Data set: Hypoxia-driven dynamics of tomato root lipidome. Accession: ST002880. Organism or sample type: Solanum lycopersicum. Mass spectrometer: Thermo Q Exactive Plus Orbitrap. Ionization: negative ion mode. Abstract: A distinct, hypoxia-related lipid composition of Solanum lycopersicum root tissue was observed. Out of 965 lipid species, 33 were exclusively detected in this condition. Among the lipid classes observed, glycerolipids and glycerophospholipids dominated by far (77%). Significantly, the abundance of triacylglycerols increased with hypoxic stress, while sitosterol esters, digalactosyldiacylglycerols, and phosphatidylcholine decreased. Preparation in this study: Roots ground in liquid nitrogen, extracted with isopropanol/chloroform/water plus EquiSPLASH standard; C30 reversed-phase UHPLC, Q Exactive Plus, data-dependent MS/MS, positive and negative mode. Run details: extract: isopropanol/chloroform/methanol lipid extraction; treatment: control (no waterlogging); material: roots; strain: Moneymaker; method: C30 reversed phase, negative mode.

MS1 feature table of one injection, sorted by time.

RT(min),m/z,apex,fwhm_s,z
0.83,132.8991,5.5e5,4,-
0.83,131.9144,4.3e5,13,-
0.83,137.8907,2.8e5,6,-
0.83,128.9273,7.6e4,41,-
0.85,261.9143,3.7e5,15,-
0.85,183.8971,2.8e5,14,-
0.85,173.8682,2.5e5,14,-
0.85,134.9206,2.4e5,13,-
0.85,260.9164,2.4e5,15,-
0.85,251.8853,2.2e5,14,-
0.85,129.8781,1.6e5,11,-
0.85,124.8933,1.6e5,11,-
0.85,182.8993,1.5e5,10,-
0.85,175.8653,1.3e5,9,-
0.85,185.8942,1.2e5,11,-
0.85,167.8335,1.2e5,8,-
0.85,329.9019,1.1e5,10,-
0.85,131.8751,1.1e5,10,-
0.88,160.9146,5.4e5,8,-
0.88,417.0620,5.2e5,11,-
0.88,172.9405,5.1e5,6,-
0.88,220.8708,5.0e5,6,-
0.88,298.8876,4.9e5,6,-
0.88,132.8667,4.7e5,11,-
0.88,358.1300,4.6e5,11,1
0.88,355.1024,4.3e5,8,-
0.88,312.8647,4.3e5,6,-
0.88,374.1248,4.3e5,11,-
0.88,469.1933,4.3e5,10,-
0.88,321.1459,4.0e5,11,-
0.88,131.0338,3.7e5,17,-
0.88,240.0280,3.6e5,8,-
0.88,304.8329,3.6e5,9,-
0.88,213.9634,3.5e5,10,-
0.88,111.0074,3.4e5,13,-
0.88,374.9067,3.3e5,6,-
0.88,299.0905,3.3e5,8,-
0.88,459.1643,3.3e5,6,-
0.88,314.8618,3.3e5,9,-
0.88,246.8740,3.2e5,6,-
0.88,162.9115,3.1e5,6,-
0.88,390.8808,3.1e5,6,-
0.88,437.1580,3.1e5,8,-
0.88,403.1401,3.1e5,11,-
0.88,261.1344,2.9e5,16,-
0.88,385.1148,2.9e5,8,-
0.88,127.0364,2.8e5,11,-
0.88,228.9934,2.8e5,13,-
0.88,431.1925,2.7e5,10,-
0.88,439.1169,2.6e5,6,-
0.88,234.8478,2.6e5,6,-
0.88,391.0807,2.5e5,6,-
0.88,134.8638,2.5e5,10,-
0.88,483.1085,2.4e5,6,-
0.88,342.1349,2.4e5,10,-
0.88,248.0929,2.4e5,10,-
0.88,280.9086,2.3e5,10,-
0.88,324.8905,2.3e5,6,-
0.88,384.9357,2.3e5,6,-
0.88,270.8798,2.2e5,8,-
0.88,371.1375,2.1e5,10,-
0.88,379.1617,2.1e5,10,-
0.88,378.1116,2.0e5,6,-
0.88,295.0250,2.0e5,13,-
0.88,381.1322,2.0e5,6,-
0.88,145.0132,2.0e5,11,-
0.88,139.0059,1.9e5,8,-
0.88,623.2403,1.9e5,13,-
0.88,555.1640,1.8e5,6,-
0.88,435.1877,1.8e5,11,-
0.88,394.1065,1.7e5,6,-
0.88,382.8489,1.7e5,7,-
0.88,365.0185,1.7e5,13,-
0.88,291.1355,1.5e5,11,-
0.88,425.1588,1.4e5,8,-
0.88,375.1665,1.3e5,13,-
0.88,250.0569,1.3e5,6,-
0.88,162.8414,1.2e5,6,-
0.88,187.0606,1.2e5,19,-
0.88,328.9040,1.2e5,10,-
0.88,198.0403,1.2e5,13,-
0.88,115.0023,1.1e5,10,-
0.88,323.1645,9.8e4,6,-
0.88,327.1115,9.5e4,8,-
0.88,559.1280,9.4e4,6,-
0.88,112.0027,8.9e4,8,-
0.88,297.1111,8.6e4,8,-
0.88,125.8912,8.1e4,10,-
0.91,358.0831,5.0e5,8,-
0.91,327.1218,4.8e5,11,-
0.91,120.9264,4.8e5,8,-
0.91,244.8768,4.6e5,6,-
0.91,210.8419,4.6e5,6,-
0.91,112.9884,4.3e5,11,-
0.91,186.1129,4.3e5,14,-
0.91,407.1568,4.1e5,10,-
0.91,308.9164,3.6e5,6,-
0.91,113.0230,3.6e5,17,-
0.91,397.1275,3.5e5,8,-
0.91,447.1878,3.2e5,11,-
